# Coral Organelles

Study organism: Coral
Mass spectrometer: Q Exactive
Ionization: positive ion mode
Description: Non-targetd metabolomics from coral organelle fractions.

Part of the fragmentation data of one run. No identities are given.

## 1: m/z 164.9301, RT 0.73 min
mass/charge:
100.0244, 101.0251, 118.0349, 118.9916, 119.0190, 119.0359, 137.0017, 137.0119, 142.0349, 164.9305
height:
0.060, 0.124, 0.020, 0.021, 0.013, 0.057, 0.018, 0.024, 0.021, 1.000

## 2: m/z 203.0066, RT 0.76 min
mass/charge:
82.0139, 82.9449, 100.0244, 118.0349, 156.9749, 156.9948, 174.9854, 179.9794, 179.9908, 197.9920
height:
0.174, 0.043, 1.000, 0.317, 0.411, 0.068, 0.315, 0.487, 0.986, 0.773

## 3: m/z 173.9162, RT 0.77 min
mass/charge:
117.9905, 118.9915, 128.0194, 132.8896, 132.9027, 136.0011, 137.0021, 149.0077, 150.9004, 168.9108
height:
0.298, 0.812, 0.542, 0.870, 0.287, 0.298, 1.000, 0.224, 0.857, 0.393

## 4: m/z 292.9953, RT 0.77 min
mass/charge:
80.9481, 82.9452, 84.9600, 154.9779, 164.9205, 172.9887, 214.9046, 214.9814, 232.9920, 264.8787
height:
1.000, 0.251, 0.037, 0.402, 0.089, 0.455, 0.043, 0.620, 0.590, 0.030

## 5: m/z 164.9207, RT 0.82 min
mass/charge:
84.9597, 100.0240, 101.0254, 119.0185, 119.0359, 137.0119, 141.9697, 142.0344, 155.0222, 164.9197
height:
0.022, 0.017, 0.045, 0.017, 0.016, 0.143, 0.022, 0.025, 0.049, 1.000

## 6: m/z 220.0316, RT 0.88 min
mass/charge:
192.0366, 210.0474, 220.0319
height:
0.208, 1.000, 0.183

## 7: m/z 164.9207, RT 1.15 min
mass/charge:
83.0147, 100.0244, 101.0252, 118.0346, 119.0190, 119.0359, 124.0415, 141.9781, 142.0350, 164.9205
height:
0.017, 0.101, 0.225, 0.049, 0.021, 0.100, 0.020, 0.045, 0.040, 1.000

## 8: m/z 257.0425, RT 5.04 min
mass/charge:
111.0443, 113.0598, 116.9858, 134.9962, 137.0963, 140.0683, 174.0164, 175.1119, 234.0360, 239.1270
height:
0.444, 0.806, 0.441, 1.000, 0.420, 0.687, 0.477, 0.393, 0.409, 0.426

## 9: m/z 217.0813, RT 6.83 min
mass/charge:
79.9051, 80.9481, 90.9768, 103.0591, 189.0056, 192.2109, 217.0813
height:
0.009, 0.332, 0.081, 0.009, 0.010, 0.010, 1.000

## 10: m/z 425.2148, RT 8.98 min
mass/charge:
90.9767, 123.0417, 137.0572, 179.0680, 181.0840, 220.9352, 237.1100, 288.9216, 295.1518, 425.2115
height:
0.501, 1.000, 0.309, 0.210, 0.346, 0.417, 0.538, 0.226, 0.364, 0.601

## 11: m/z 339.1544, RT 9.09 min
mass/charge:
121.0624, 123.0415, 137.0575, 179.0684, 181.0835, 193.0835, 209.0784, 223.0943, 235.1310, 265.1043
height:
0.172, 0.498, 0.571, 0.141, 0.105, 0.105, 1.000, 0.110, 0.176, 0.232

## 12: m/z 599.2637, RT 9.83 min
mass/charge:
142.9387, 311.1265, 599.2632
height:
0.310, 1.000, 0.129

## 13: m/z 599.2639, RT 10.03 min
mass/charge:
123.0416, 142.9387, 311.1265, 599.2595
height:
0.073, 0.285, 1.000, 0.112

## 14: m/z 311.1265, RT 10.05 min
mass/charge:
97.0649, 123.0417, 123.0805, 137.0576, 142.9387, 179.0682, 181.0837, 193.0838, 237.1100, 311.1242
height:
0.022, 0.148, 0.025, 0.048, 0.903, 0.040, 0.077, 0.043, 0.136, 1.000

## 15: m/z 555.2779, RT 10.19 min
mass/charge:
121.0626, 123.0418, 137.0574, 179.0684, 181.0845, 193.0840, 195.0986, 197.0784, 237.1099, 555.2803
height:
0.155, 1.000, 0.404, 0.185, 0.250, 0.145, 0.124, 0.128, 0.287, 0.200

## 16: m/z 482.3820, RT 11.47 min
mass/charge:
95.0858, 97.0650, 99.0445, 109.1014, 113.0599, 123.0420, 123.0808, 131.0705, 151.1477, 482.3820
height:
0.102, 0.155, 0.069, 0.134, 0.066, 0.133, 0.116, 0.066, 0.061, 1.000

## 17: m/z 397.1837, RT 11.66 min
mass/charge:
121.0622, 123.0417, 137.0572, 179.0686, 193.0836, 207.0992, 209.0787, 237.1101, 267.1190, 397.1806
height:
0.117, 0.416, 0.145, 0.118, 0.204, 0.118, 1.000, 0.518, 0.184, 0.833

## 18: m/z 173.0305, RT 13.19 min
mass/charge:
90.9033, 97.0077, 99.0033, 122.0193, 131.9299, 132.0036, 145.0353, 149.9406, 150.0143, 173.0302
height:
0.029, 0.022, 0.109, 0.588, 0.024, 0.182, 0.021, 0.084, 1.000, 0.040

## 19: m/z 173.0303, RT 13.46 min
mass/charge:
90.9033, 99.0034, 122.0193, 131.9299, 132.0036, 148.9772, 149.9405, 149.9807, 150.0143, 173.0301
height:
0.054, 0.099, 0.565, 0.035, 0.166, 0.031, 0.142, 0.034, 1.000, 0.025
